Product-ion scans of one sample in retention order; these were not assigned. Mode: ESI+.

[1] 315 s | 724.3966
126.0901	5
133.0863	5
141.0539	6
155.0745	7
167.0916	5
180.1025	12
191.0792	5
207.0666	7
213.0921	5
217.0846	5
229.1287	5
295.1660	5
301.1485	5
303.1717	6
307.1301	7
310.1609	5
324.2273	6
333.1364	5
343.1423	5
387.1754	5
391.0437	5
473.2152	6
474.2276	34
475.2272	12
494.2528	6
511.7007	6
595.3320	7
599.3124	71
600.3156	18
601.3204	7
637.3458	6
645.8158	5
722.2919	9
722.3823	6
722.4492	13
724.3971	100

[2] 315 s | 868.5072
122.0730	5
127.0734	6
133.0899	9
136.0721	5
141.0568	11
155.0705	13
170.1024	6
173.0852	6
180.1066	9
181.0512	6
199.0987	10
205.1054	6
280.1048	5
306.1710	5
332.1385	6
343.1358	6
343.1727	5
401.1792	6
415.2472	5
420.2279	10
421.2497	6
448.2083	6
460.1725	5
461.1781	7
468.2394	5
492.1780	6
524.2258	5
529.2134	5
532.2266	5
559.1672	5
563.2201	5
595.3429	9
615.2496	7
686.1931	6
866.3663	6
868.5066	100

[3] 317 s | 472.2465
108.0463	2
124.0757	5
138.0923	2
166.0844	2
168.0659	8
168.0997	1
180.1027	100
181.1053	12
303.1718	21
304.1740	5
305.1736	1
345.1833	1
347.1616	23
348.1649	5
472.2458	2

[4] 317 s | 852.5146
99.0429	1
111.0440	1
127.0801	1
133.0816	1
143.1116	1
155.0705	4
173.0810	1
177.1111	1
180.1019	2
181.0481	1
187.0947	1
190.0975	1
191.0940	1
217.1087	1
238.1607	1
256.1609	1
261.1219	1
293.0830	1
293.1949	1
303.1689	1
327.0860	1
344.1752	1
347.1493	1
376.1915	1
397.1995	1
452.2132	1
462.2113	1
463.2677	1
468.1476	1
496.2296	1
547.3646	1
834.4240	1
849.8169	1
850.5782	1
850.9728	1
852.5148	100

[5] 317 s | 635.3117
129.1005	6
143.1212	10
144.1238	3
155.0645	4
171.1119	13
180.1003	6
185.1604	5
186.1255	5
199.1096	6
211.1864	3
227.1033	5
249.1176	3
270.1823	17
283.1429	6
292.1371	3
301.1593	3
311.1398	3
341.1826	3
343.1298	29
344.1355	9
344.1673	8
345.1388	4
376.1798	4
376.7249	3
396.2256	4
413.2460	4
414.2542	3
450.2035	3
469.2594	4
492.2165	6
510.2266	100
511.2269	34
512.2366	8
621.3524	3
622.3494	4
635.3069	32

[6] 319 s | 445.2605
126.0884	11
136.0769	8
140.1041	10
146.0938	7
147.1142	7
151.0856	10
160.0999	10
161.1322	13
165.1266	9
168.1048	9
175.1416	8
178.0890	11
180.1042	18
182.0932	8
187.1066	13
190.0911	8
191.1023	8
192.0966	9
209.0891	7
212.1102	8
213.1229	7
235.1034	7
261.1086	8
271.2141	9
274.1122	9
276.0871	8
307.1724	8
323.1289	8
338.2084	7
345.1740	11
398.3413	8
412.3213	8
428.3117	7
429.3051	8
430.3340	100
431.3450	10

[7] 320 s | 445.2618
107.1057	17
128.0692	26
133.0347	18
135.1130	22
136.1087	28
147.0434	23
150.0540	27
150.0918	38
168.1022	41
178.0889	44
180.1037	31
181.0992	23
183.1142	20
195.0817	25
208.1079	27
235.1216	20
239.1929	18
242.1525	19
255.0681	18
255.0949	23
255.2097	26
273.2215	44
278.0975	25
287.0867	18
292.1212	23
302.1509	24
323.1359	22
343.1349	18
343.1851	22
398.2885	20
401.3106	37
412.3274	22
426.1916	18
428.3190	29
429.1290	21
430.3358	100

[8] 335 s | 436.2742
57.9186	2
91.0562	2
97.1020	4
99.0822	2
105.0703	2
106.0278	3
107.0852	5
109.1008	2
123.0570	13
124.0402	100
125.0444	8
125.0967	12
126.0996	3
133.1032	2
135.0784	2
135.1193	3
143.1109	2
149.1333	2
155.1069	3
159.1181	2
161.0961	2
161.1328	2
162.0847	2
168.0780	2
168.1037	3
171.1023	4
173.1130	2
180.1067	4
189.1124	5
192.1053	2
207.1382	2
255.1340	2
277.2227	4
295.0616	2
323.1059	2
344.1739	2

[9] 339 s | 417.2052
102.0913	4
122.0625	4
126.0908	10
134.0965	7
136.0789	4
150.0891	4
158.0647	4
159.1149	4
160.0776	7
176.1075	6
180.1017	10
190.0902	5
194.1193	5
204.1025	6
205.1135	4
206.0886	4
214.0885	6
218.0812	9
219.0891	6
220.0989	5
221.1051	7
222.1167	4
232.0977	50
233.1035	10
246.1115	7
250.1091	7
264.1255	5
274.1089	13
283.0959	4
287.0904	4
291.1150	6
292.1202	100
293.1230	18
294.1368	7
295.1398	10
417.2065	10

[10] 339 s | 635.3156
166.0852	11
180.1032	34
187.1405	11
208.0977	64
209.1015	13
211.1436	9
239.1426	16
243.1133	13
261.1228	60
273.1642	9
278.1787	13
287.1046	42
297.1309	12
300.1602	13
311.1401	17
313.1548	12
329.1155	11
333.1823	9
337.1200	12
339.1360	19
343.1664	11
344.1754	10
450.2048	14
451.1918	34
462.2056	12
463.2162	9
464.2091	9
467.2327	11
468.2163	100
469.2214	27
490.1906	9
494.1935	24
495.2030	16
496.2101	9
619.2896	23
620.2805	11

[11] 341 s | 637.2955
148.0780	40
152.0620	28
155.0718	29
166.0882	38
168.1027	36
180.1020	100
181.0555	34
182.1009	30
208.0981	63
221.1343	28
222.1137	28
261.1231	89
301.1603	68
311.1280	32
315.1719	39
329.1624	33
337.1241	30
338.1236	36
343.1662	48
344.1772	58
345.1813	33
404.2110	28
420.2192	29
451.2012	33
467.2513	48
468.2170	92
469.2285	33
470.2517	29
478.2000	30
491.1921	33
494.1869	44
494.2026	52
512.2303	29
595.3589	42
621.3074	32
622.3107	29

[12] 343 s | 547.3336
126.0933	4
166.0851	2
168.0997	2
180.1026	7
185.0915	2
210.1077	2
213.1364	3
225.1409	5
226.1425	2
255.1509	5
256.1595	2
271.1460	8
272.1547	40
273.1572	9
274.1631	2
283.1494	4
285.1628	2
297.1617	31
298.1702	100
299.1743	23
300.1782	4
351.2066	2
379.2014	2
397.2461	2
403.2086	2
406.2227	3
420.2317	4
421.2292	4
422.2483	71
423.2518	26
424.2590	6
461.1961	2
527.2304	2
545.2228	2
545.3198	6
547.3347	42

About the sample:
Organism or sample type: Homo sapiens
Instrument: maXis
Study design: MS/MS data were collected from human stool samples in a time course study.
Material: stool
Method: maXis instrument, MS/MS
Dataset: Human Stool Study from Human Stool
